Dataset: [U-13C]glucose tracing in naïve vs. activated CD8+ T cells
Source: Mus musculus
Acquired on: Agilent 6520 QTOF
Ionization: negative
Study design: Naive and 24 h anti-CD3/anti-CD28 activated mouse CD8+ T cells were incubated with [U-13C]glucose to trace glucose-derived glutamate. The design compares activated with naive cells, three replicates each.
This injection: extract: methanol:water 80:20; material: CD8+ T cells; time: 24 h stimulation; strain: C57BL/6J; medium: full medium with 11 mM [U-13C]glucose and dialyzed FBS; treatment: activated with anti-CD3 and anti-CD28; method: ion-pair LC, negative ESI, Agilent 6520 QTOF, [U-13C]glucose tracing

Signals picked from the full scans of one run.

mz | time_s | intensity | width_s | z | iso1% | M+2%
244.022 | 401 | 2.8e4 | 3 | 1 | 12 | -
248.038 | 401 | 5.6e3 | 3 | - | - | -
287.986 | 401 | 5.1e3 | 2 | - | - | -
247.033 | 401 | 4.8e3 | 3 | - | - | -
246.029 | 401 | 1.3e4 | 3 | - | - | -
319.094 | 401 | 1.1e4 | 2 | - | - | -
318.091 | 401 | 6.8e3 | 2 | - | - | -
315.081 | 401 | 1.8e4 | 2 | 1 | 20 | -
317.087 | 401 | 1.5e4 | 2 | - | - | -
320.097 | 401 | 6.9e3 | 2 | - | - | -
146.046 | 402 | 4.9e5 | 4 | 1 | 11 | -
150.059 | 402 | 9.3e4 | 4 | - | - | -
151.062 | 402 | 4.2e4 | 4 | - | - | -
148.053 | 402 | 2.2e5 | 4 | - | - | -
149.056 | 402 | 8.3e4 | 4 | - | - | -
128.035 | 402 | 1.6e4 | 4 | - | - | -
130.048 | 402 | 1.5e4 | 5 | - | - | -
328.058 | 402 | 1.2e4 | 2 | 1 | 22 | -
102.056 | 402 | 1.2e4 | 4 | - | - | -
330.064 | 402 | 8.0e3 | 2 | 1 | 29 | -
659.131 | 403 | 8.1e3 | 3 | 1 | 52 | 78
657.125 | 403 | 6.4e3 | 3 | 1 | 43 | -
637.148 | 403 | 2.8e4 | 3 | 1 | 48 | 72
641.161 | 403 | 1.0e4 | 3 | 1 | 57 | 35
635.142 | 403 | 1.9e4 | 3 | 1 | 39 | -
306.077 | 403 | 9.2e5 | 3 | 1 | 20 | -
308.084 | 403 | 6.0e5 | 3 | 1 | 33 | -
310.090 | 403 | 2.5e5 | 3 | - | - | -
311.093 | 403 | 9.7e4 | 3 | - | - | -
313.098 | 403 | 1.5e4 | 3 | - | - | -
312.095 | 404 | 4.0e4 | 3 | - | - | -
426.036 | 405 | 2.2e4 | 2 | 1 | 21 | -
428.041 | 405 | 1.5e4 | 2 | 1 | 30 | -
430.048 | 405 | 5.8e3 | 2 | - | - | -
194.946 | 405 | 2.4e4 | 6 | - | - | -
176.935 | 405 | 1.3e4 | 6 | - | - | -
266.004 | 405 | 7.3e3 | 3 | 1 | 13 | -
545.994 | 405 | 5.1e3 | 2 | 1 | 25 | 71
193.026 | 405 | 4.2e4 | 14 | 1 | 23 | -
195.032 | 406 | 2.2e4 | 14 | - | - | -
191.019 | 406 | 1.4e4 | 14 | - | - | -
196.036 | 406 | 1.2e4 | 9 | - | - | -
197.039 | 406 | 5.0e3 | 14 | - | - | -
118.051 | 406 | 2.3e4 | 3 | - | - | -
216.028 | 406 | 8.9e3 | 3 | 1 | 16 | -
238.014 | 407 | 7.0e3 | 3 | - | - | -
164.956 | 408 | 5.4e3 | 5 | - | - | -
216.928 | 408 | 1.2e4 | 6 | - | - | -
108.012 | 408 | 1.1e4 | 2 | 1 | 4 | -
336.887 | 408 | 6.0e3 | 7 | - | - | -
96.969 | 409 | 7.4e4 | 6 | - | - | -
68.996 | 409 | 5.3e4 | 7 | 1 | 2 | -
314.905 | 409 | 1.0e4 | 6 | - | - | -
112.986 | 409 | 2.2e5 | 7 | 1 | 3 | 1
78.959 | 409 | 1.4e4 | 6 | - | - | -
955.973 | 409 | 5.1e3 | 7 | - | - | -
253.995 | 411 | 6.8e3 | 7 | - | - | -
251.989 | 412 | 1.2e4 | 7 | - | - | -
287.049 | 412 | 1.8e4 | 4 | - | - | -
290.060 | 412 | 1.6e4 | 4 | - | - | -
292.066 | 412 | 8.6e3 | 4 | - | - | -
289.056 | 412 | 2.1e4 | 4 | - | - | -
288.053 | 412 | 6.9e3 | 4 | - | - | -
293.069 | 412 | 5.7e3 | 4 | - | - | -
291.063 | 413 | 1.4e4 | 4 | - | - | -
88.040 | 413 | 1.2e4 | 3 | - | - | -
115.005 | 413 | 8.8e3 | 3 | - | - | -
90.047 | 413 | 5.4e3 | 3 | - | - | -
132.030 | 413 | 6.3e5 | 3 | 1 | 18 | -
134.037 | 413 | 3.3e5 | 3 | - | - | -
135.040 | 413 | 2.3e5 | 3 | - | - | -
136.044 | 413 | 1.0e5 | 3 | 1 | 2 | 1
232.013 | 414 | 6.8e3 | 6 | - | - | -
230.007 | 414 | 1.1e4 | 6 | - | - | -
172.000 | 415 | 7.5e3 | 4 | - | - | -
176.935 | 415 | 7.1e3 | 3 | - | - | -
194.946 | 416 | 1.1e4 | 3 | - | - | -
96.969 | 416 | 4.6e4 | 3 | - | - | -
189.051 | 416 | 8.7e3 | 2 | 1 | 16 | -
112.986 | 416 | 2.0e5 | 4 | 1 | 2 | -
78.959 | 416 | 8.6e3 | 3 | - | - | -
218.033 | 416 | 4.9e3 | 3 | - | - | -
306.077 | 417 | 2.4e4 | 2 | 1 | 22 | -
308.083 | 417 | 1.7e4 | 2 | 1 | 34 | -
357.050 | 417 | 1.0e4 | 1 | - | - | -
310.089 | 417 | 5.8e3 | 3 | - | - | -
243.039 | 417 | 8.5e3 | 4 | - | - | -
578.196 | 418 | 8.7e3 | 2 | 1 | 51 | 25
574.186 | 418 | 2.7e4 | 2 | 1 | 30 | 76
475.192 | 419 | 2.9e5 | 8 | - | - | -
237.092 | 419 | 1.4e6 | 6 | 1 | 11 | 5
145.062 | 419 | 1.9e5 | 3 | 1 | 7 | 2
127.051 | 419 | 6.6e3 | 3 | - | - | -
477.189 | 420 | 3.4e4 | 8 | 1 | 19 | -
336.071 | 422 | 1.1e4 | 11 | - | - | -
410.100 | 422 | 1.4e4 | 10 | - | - | -
476.193 | 423 | 5.9e4 | 8 | - | - | -
104.035 | 423 | 8.9e3 | 3 | - | - | -
409.104 | 424 | 7.4e3 | 4 | - | - | -
412.115 | 424 | 2.3e4 | 4 | 1 | 13 | 8
